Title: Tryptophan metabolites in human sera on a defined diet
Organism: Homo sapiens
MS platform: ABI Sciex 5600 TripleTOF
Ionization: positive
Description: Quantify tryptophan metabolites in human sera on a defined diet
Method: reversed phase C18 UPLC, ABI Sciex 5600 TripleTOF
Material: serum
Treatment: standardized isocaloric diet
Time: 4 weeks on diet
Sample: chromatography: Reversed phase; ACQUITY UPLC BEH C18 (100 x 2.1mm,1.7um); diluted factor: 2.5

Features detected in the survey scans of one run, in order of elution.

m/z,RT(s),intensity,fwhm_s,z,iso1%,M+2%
229.168,529,1.2e5,7,1,17,-
269.166,529,1.0e5,7,1,16,-
300.101,529,1.0e4,9,1,20,3
171.119,529,9.0e3,9,-,-,-
247.182,529,8.5e3,9,-,-,-
125.107,529,4.3e3,9,-,-,-
291.152,529,1.4e3,18,-,-,-
97.109,529,1.3e3,9,-,-,-
305.105,529,7.5e2,14,-,-,-
292.223,534,2.9e3,11,-,-,-
464.249,534,2.4e3,11,1,47,-
314.269,536,3.6e3,11,1,28,-
288.192,536,8.2e2,7,-,-,-
117.945,536,7.9e2,53,1,14,-
200.186,543,8.8e3,9,1,18,-
222.170,543,8.5e3,12,1,20,-
183.157,543,4.5e3,9,1,16,-
165.143,543,1.6e3,9,-,-,-
240.184,543,1.1e3,9,-,-,-
147.130,543,1.0e3,9,-,-,-
283.222,552,8.8e2,18,-,-,-
339.305,557,8.4e2,18,-,-,-
212.187,561,5.9e4,7,-,-,-
295.186,561,5.2e3,7,-,-,-
273.201,561,1.9e3,9,-,-,-
369.321,564,1.5e3,9,-,-,-
112.965,564,1.4e3,53,-,-,-
223.118,566,1.4e4,7,-,-,-
209.140,566,8.7e3,7,-,-,-
201.134,566,4.1e3,7,-,-,-
115.049,566,1.6e3,7,-,-,-
301.236,575,4.6e3,14,-,-,-
292.223,575,1.1e3,14,-,-,-
283.185,580,1.4e4,9,1,28,-
243.186,580,1.1e4,7,-,-,-
157.102,580,2.6e3,9,-,-,-
287.218,584,2.1e4,7,1,21,-
328.221,584,4.9e3,23,-,-,-
328.287,584,3.2e3,9,-,-,-
229.168,584,2.2e3,16,-,-,-
302.175,584,7.9e2,28,-,-,-
347.272,587,3.4e3,11,1,38,8
325.287,587,2.9e3,11,-,-,-
212.042,589,6.1e3,7,-,-,-
243.186,593,2.9e4,9,1,16,-
327.217,593,2.8e4,16,-,-,-
283.184,593,2.2e4,16,1,15,-
314.118,593,3.0e3,14,-,-,-
329.223,593,1.0e3,23,-,-,-
225.135,600,5.0e3,9,-,-,-
185.136,600,3.3e3,12,-,-,-
125.107,600,1.6e3,9,-,-,-
153.106,600,7.5e2,12,-,-,-
239.153,603,1.9e3,16,-,-,-
153.142,603,1.0e3,9,-,-,-
340.214,603,9.0e2,5,-,-,-
135.129,603,8.6e2,9,-,-,-
353.321,610,7.6e2,11,1,26,-
383.338,612,9.2e2,14,-,-,-
255.188,621,1.3e3,16,-,-,-
295.186,621,1.3e3,16,1,26,-
277.072,623,1.2e4,7,-,-,-
237.136,623,5.8e3,9,1,14,-
215.151,623,3.7e3,9,-,-,-
330.303,623,1.9e3,14,-,-,-
214.203,628,2.9e4,11,1,13,-
236.188,628,2.5e4,11,1,14,-
226.205,628,2.1e4,7,-,-,-
197.175,628,7.0e3,11,1,16,-
179.161,628,2.9e3,11,1,13,-
254.202,628,1.8e3,14,-,-,-
161.148,628,1.6e3,14,-,-,-
60.048,628,9.4e2,37,-,-,-
266.203,630,1.0e4,9,-,-,-
208.192,630,2.2e3,7,-,-,-
309.204,630,1.1e3,14,-,-,-
98.969,630,9.8e2,37,-,-,-
186.077,630,9.6e2,11,-,-,-
407.338,630,9.6e2,9,-,-,-
124.976,630,9.3e2,30,-,-,-
117.945,630,8.7e2,11,-,-,-
229.170,630,8.1e2,9,-,-,-
227.191,630,7.5e2,16,-,-,-
96.969,633,2.1e3,37,-,-,-
158.977,633,1.9e3,37,-,-,-
112.965,633,1.5e3,30,-,-,-
130.978,633,1.4e3,30,-,-,-
369.396,633,1.4e3,18,-,-,-
315.254,635,3.7e3,9,-,-,-
355.251,635,3.0e3,9,-,-,-
427.252,635,9.8e2,14,-,-,-
279.190,639,1.1e3,9,-,-,-
274.306,642,2.7e3,7,-,-,-
341.234,642,2.6e3,14,-,-,-
361.289,642,2.4e3,11,1,22,-
339.305,642,1.2e3,14,-,-,-
321.206,642,7.9e2,9,-,-,-
427.246,644,8.8e3,7,1,31,-
369.235,644,5.9e3,14,-,-,-
387.248,644,4.4e3,11,-,-,-
342.305,644,2.1e3,9,-,-,-
405.261,644,1.2e3,11,-,-,-
297.201,649,1.6e5,7,-,-,-
257.203,649,1.4e5,7,-,-,-
275.216,649,1.2e5,7,1,28,-
258.208,649,7.1e4,7,-,-,-
298.206,649,5.7e4,7,-,-,-
171.119,649,3.1e4,7,-,-,-
125.107,649,7.8e3,7,-,-,-
239.191,649,7.6e3,14,1,13,-
189.132,649,3.6e3,7,-,-,-
313.177,649,3.4e3,9,-,-,-
221.177,649,1.9e3,9,-,-,-
328.136,651,7.2e3,7,1,23,-
320.282,651,5.0e3,7,-,-,-
331.145,651,1.9e3,9,-,-,-
369.168,651,1.3e3,9,-,-,-
181.104,656,1.5e3,16,-,-,-
246.180,658,4.7e3,11,1,21,-
407.338,658,3.3e3,9,-,-,-
367.341,658,2.3e3,12,1,31,-
96.969,658,2.3e3,23,1,13,-
369.234,658,1.3e3,11,1,16,-
415.285,658,1.1e3,14,-,-,-
455.284,658,1.0e3,18,-,-,-
217.129,658,9.2e2,25,-,-,-
397.270,658,9.2e2,14,-,-,-
236.190,658,8.0e2,25,-,-,-
341.235,660,2.0e3,9,-,-,-
215.152,660,1.6e3,7,-,-,-
301.236,660,1.2e3,14,-,-,-
397.355,660,7.5e2,11,-,-,-
257.204,665,3.0e4,9,1,16,-
297.202,665,2.8e4,9,1,17,-
355.216,665,4.8e3,9,-,-,-
324.217,665,4.2e3,11,-,-,-
383.252,665,3.1e3,9,-,-,-
328.136,665,3.0e3,11,-,-,-
373.319,665,1.2e3,16,-,-,-
313.177,665,9.9e2,9,-,-,-
355.306,665,9.7e2,16,-,-,-
401.266,667,3.2e3,16,-,-,-
283.185,669,6.7e3,16,1,16,-
243.185,669,2.6e3,11,-,-,-
369.270,669,1.3e3,16,-,-,-
158.977,672,1.8e3,23,-,-,-
335.164,672,1.4e3,11,-,-,-
199.152,672,1.4e3,21,-,-,-
130.978,672,1.3e3,23,-,-,-
262.205,672,9.7e2,14,-,-,-
389.297,672,9.4e2,18,-,-,-
397.232,681,8.1e2,12,-,-,-
407.339,683,1.9e3,14,-,-,-
310.273,683,1.6e3,9,-,-,-
367.341,683,1.5e3,9,1,26,-
239.153,683,1.1e3,11,-,-,-
389.301,683,9.3e2,16,1,15,-
375.308,685,2.0e3,9,-,-,-
311.184,690,3.0e3,11,-,-,-
112.965,690,1.5e3,28,-,-,-
309.205,690,1.3e3,21,-,-,-
186.077,690,1.2e3,46,-,-,-
149.038,690,8.5e2,18,-,-,-
124.976,690,8.0e2,57,-,-,-
441.265,692,8.7e3,14,1,25,-
401.267,692,3.1e3,14,1,23,12
485.298,692,2.8e3,9,1,22,-
445.299,692,1.9e3,9,-,-,-
278.206,692,1.6e3,23,-,-,-
240.223,695,5.4e3,11,-,-,-
356.322,695,3.6e3,9,-,-,-
375.308,697,9.7e3,7,1,25,-
353.322,697,4.0e3,9,-,-,-
469.299,697,1.3e3,9,-,-,-
158.169,699,2.9e3,9,-,-,-
310.274,699,1.6e3,14,1,24,-
392.333,699,9.9e2,12,-,-,-
323.220,699,7.6e2,14,-,-,-
228.221,702,1.7e4,9,1,11,2
250.206,702,1.7e4,9,1,14,-
211.192,702,2.5e3,9,-,-,-
193.179,702,1.8e3,9,1,22,-
268.219,702,1.7e3,9,-,-,-
175.166,702,1.2e3,9,-,-,-
441.301,702,1.1e3,23,-,-,-
229.168,704,7.5e3,9,-,-,-
251.154,704,2.3e3,14,-,-,-
350.271,704,1.1e3,14,-,-,-
266.204,704,8.7e2,9,-,-,-
355.251,706,6.4e4,11,1,22,4
315.253,706,4.1e4,11,1,19,-
378.331,706,2.7e3,14,-,-,-
257.204,706,1.6e3,11,-,-,-
335.222,706,1.1e3,18,-,-,-
429.302,711,4.1e3,14,-,-,-
145.136,711,3.8e3,9,1,10,-
257.100,711,2.4e3,9,-,-,-
499.314,711,1.4e3,11,-,-,-
311.219,715,3.9e4,7,1,17,-
271.221,715,2.3e4,7,1,17,-
289.235,715,1.1e4,7,-,-,-
383.251,715,2.9e3,23,1,22,-
343.253,715,1.4e3,16,-,-,-
185.135,715,8.5e2,12,-,-,-
251.154,718,2.0e3,7,-,-,-
423.251,718,1.2e3,12,-,-,-
264.223,718,1.1e3,9,-,-,-
336.291,718,9.2e2,16,-,-,-
272.159,720,1.6e3,11,-,-,-
255.188,720,1.0e3,14,-,-,-
455.282,722,6.3e3,14,1,30,8
415.285,722,2.5e3,14,1,29,8
338.234,725,2.5e3,9,-,-,-
297.202,725,9.2e2,16,-,-,-
358.339,725,8.4e2,16,-,-,-
373.317,725,7.7e2,21,-,-,-
311.221,727,3.4e3,9,-,-,-
415.317,727,8.8e2,14,-,-,-
411.250,729,5.6e3,11,-,-,-
309.168,729,2.0e3,11,-,-,-
257.204,729,1.6e3,11,1,22,-
441.304,729,9.2e2,11,-,-,-
481.302,729,8.7e2,14,-,-,-
370.341,731,5.1e3,11,-,-,-
276.225,731,1.6e3,11,-,-,-
455.318,731,8.0e2,7,-,-,-
483.317,734,7.4e3,7,-,-,-
443.319,734,7.2e3,7,1,39,-
461.333,734,2.9e3,12,-,-,-
245.106,734,2.4e3,7,-,-,-
281.206,734,9.8e2,9,-,-,-
323.221,734,9.5e2,25,-,-,-
389.326,736,1.4e4,14,1,27,-
367.340,736,5.3e3,9,1,27,-
403.316,736,1.8e3,12,-,-,-
350.296,736,1.5e3,32,-,-,-
149.038,736,7.7e2,21,-,-,-
334.275,736,7.5e2,30,-,-,-
254.240,741,1.9e4,14,-,-,-
369.270,741,7.3e3,9,-,-,-
397.268,741,4.8e3,14,1,21,-
357.270,741,2.5e3,14,-,-,-
447.349,741,1.0e3,18,1,37,-
229.168,745,3.8e4,11,-,-,-
425.267,745,4.4e3,14,-,-,-
385.267,745,1.7e3,16,-,-,-
373.319,745,1.3e3,16,-,-,-
353.234,745,1.1e3,16,-,-,-
253.169,745,1.0e3,11,-,-,-
171.118,745,8.9e2,9,-,-,-
355.304,745,8.9e2,14,-,-,-
264.223,750,7.3e3,9,-,-,-
242.238,750,6.8e3,9,1,16,-
329.271,750,1.8e3,16,-,-,-
339.308,750,9.7e2,14,-,-,-
225.209,750,7.9e2,9,-,-,-
469.299,752,7.9e3,16,1,26,6
409.318,752,2.0e3,9,-,-,-
437.268,752,1.8e3,11,-,-,-
325.236,754,5.4e4,7,-,-,-
285.238,754,4.1e4,7,1,24,-
303.252,754,2.3e4,7,-,-,-
414.351,754,1.1e4,18,-,-,-
432.364,754,1.1e4,11,-,-,-
429.301,754,8.6e3,14,1,26,-
347.222,754,1.9e3,12,-,-,-
381.357,754,1.3e3,16,-,-,-
281.205,754,1.2e3,14,-,-,-
241.206,754,7.7e2,12,-,-,-
403.341,757,1.9e3,11,-,-,-
381.272,759,1.2e3,12,-,-,-
277.211,759,9.9e2,9,1,19,-
339.218,761,8.2e3,9,-,-,-
251.156,764,7.2e3,7,-,-,-
209.140,764,4.3e3,7,-,-,-
487.350,764,3.6e3,14,-,-,-
368.284,764,1.1e3,11,-,-,-
389.301,764,1.0e3,23,-,-,-
483.316,766,1.9e4,9,1,23,5
443.318,766,1.7e4,9,1,25,-
439.284,766,1.5e4,7,-,-,-
378.286,766,1.2e4,9,1,23,4
311.219,766,7.7e3,7,-,-,-
229.168,766,4.5e3,9,-,-,-
411.286,766,3.8e3,9,-,-,-
461.332,766,3.2e3,9,-,-,-
371.287,766,2.4e3,9,-,-,-
451.286,766,2.1e3,14,-,-,-
265.171,766,1.6e3,11,-,-,-
418.301,766,1.4e3,7,-,-,-
271.221,766,1.0e3,11,-,-,-
286.176,768,6.1e4,9,-,-,-
308.162,768,2.1e4,16,1,21,-
241.206,768,1.1e3,14,-,-,-
383.286,771,1.1e5,7,-,-,-
385.294,771,7.0e3,9,-,-,-
406.366,771,6.9e3,7,-,-,-
257.203,771,3.0e3,9,-,-,-
268.258,771,2.6e3,14,-,-,-
463.289,773,3.8e4,7,-,-,-
339.254,773,5.2e3,9,-,-,-
465.300,773,3.4e3,9,1,19,-
417.334,773,3.0e3,14,-,-,-
461.364,773,2.2e3,12,1,22,-
357.344,773,1.2e3,23,1,16,-
363.303,773,7.6e2,18,-,-,-
439.381,773,7.5e2,12,-,-,-
271.272,775,4.8e3,11,-,-,-
423.334,775,2.2e3,14,-,-,-
356.394,775,1.8e3,9,-,-,-
395.373,777,2.3e3,12,1,8,-
342.821,777,1.9e3,57,1,12,-
373.301,777,1.6e3,9,-,-,-
366.269,777,1.3e3,11,-,-,-
329.271,777,8.7e2,16,-,-,-
497.332,782,1.9e4,9,1,34,5
339.254,782,1.5e4,9,-,-,-
256.256,782,1.1e4,9,1,17,-
299.256,782,1.0e4,11,-,-,-
278.240,782,7.2e3,9,-,-,-
492.374,782,1.9e3,14,-,-,-
295.223,782,1.4e3,9,-,-,-
267.186,782,1.2e3,9,-,-,-
457.335,784,1.3e4,11,1,26,-
342.319,784,3.7e3,55,1,15,-
398.811,784,9.4e2,25,2,71,-
195.121,787,6.0e3,9,-,-,-
167.086,787,4.6e3,9,-,-,-
425.305,787,3.0e3,16,1,27,12
475.347,787,2.9e3,14,-,-,-
357.344,787,2.1e3,25,2,41,-
385.304,787,1.8e3,9,-,-,-
336.290,787,1.7e3,14,-,-,-
314.304,787,9.5e2,16,-,-,-
296.291,787,8.2e2,14,-,-,-
469.342,787,7.7e2,7,-,-,-
426.409,789,2.5e3,7,-,-,-
54.011,791,2.1e4,21,-,-,-
326.416,791,2.5e3,7,-,-,-
353.235,791,1.4e3,16,-,-,-
122.107,791,1.4e3,21,1,12,-
403.298,791,1.3e3,9,1,12,-
447.330,791,9.9e2,21,2,33,-
478.386,791,8.7e2,44,-,-,-
437.248,794,2.6e3,7,-,-,-
325.236,794,1.7e3,9,-,-,-
437.350,794,1.1e3,9,-,-,-
397.303,796,1.1e4,9,-,-,-
409.390,796,2.2e3,7,-,-,-
339.254,796,1.9e3,9,-,-,-
438.352,796,1.1e3,14,-,-,-
427.320,798,1.3e4,7,-,-,-
471.352,798,1.1e4,7,-,-,-
446.337,798,8.0e3,9,-,-,-
490.366,798,2.8e3,14,-,-,-
468.364,800,6.3e4,9,1,31,-
257.203,800,4.1e4,7,1,18,1
279.188,800,8.4e3,7,-,-,-
171.119,800,2.6e3,9,-,-,-
423.250,800,2.0e3,12,1,22,7
239.190,800,1.5e3,9,-,-,-
401.265,800,1.4e3,12,-,-,-
278.279,800,1.2e3,16,-,-,-
415.262,800,1.1e3,9,-,-,-
318.277,800,1.0e3,18,-,-,-
125.107,800,8.4e2,14,-,-,-
475.382,803,5.3e3,9,1,24,-
398.263,803,5.0e3,14,1,26,-
312.196,803,4.1e3,7,1,25,-
453.396,803,1.7e3,9,-,-,-
498.371,803,1.3e3,9,2,56,-
470.426,803,1.0e3,9,-,-,-
353.271,805,3.4e3,16,-,-,-
476.356,805,2.7e3,11,-,-,-
439.319,805,2.7e3,9,-,-,-
313.274,805,2.2e3,14,-,-,-
454.340,805,2.1e3,14,2,51,-
431.350,805,1.9e3,9,-,-,-
399.316,805,1.8e3,16,-,-,-
275.193,805,1.8e3,11,-,-,-
417.333,805,1.7e3,7,-,-,-
429.385,805,1.0e3,14,-,-,-
281.205,805,9.8e2,16,-,-,-
451.861,805,9.8e2,14,2,76,-
473.876,805,9.1e2,11,-,-,-
451.368,805,9.1e2,14,-,-,-
443.346,805,8.5e2,21,-,-,-
172.150,805,8.5e2,14,-,-,-
495.893,805,8.0e2,14,-,-,-
270.273,807,1.2e3,9,-,-,-
292.257,807,1.0e3,9,-,-,-
382.318,807,9.6e2,9,-,-,-
331.302,807,7.5e2,14,1,35,-
432.323,810,2.2e3,14,2,44,-
410.307,810,2.1e3,11,2,50,-
421.330,810,8.3e2,9,-,-,-
429.845,810,8.0e2,11,2,51,-
485.370,812,5.1e4,7,1,30,7
357.321,812,1.7e4,5,-,-,-
413.187,812,3.6e3,9,-,-,-
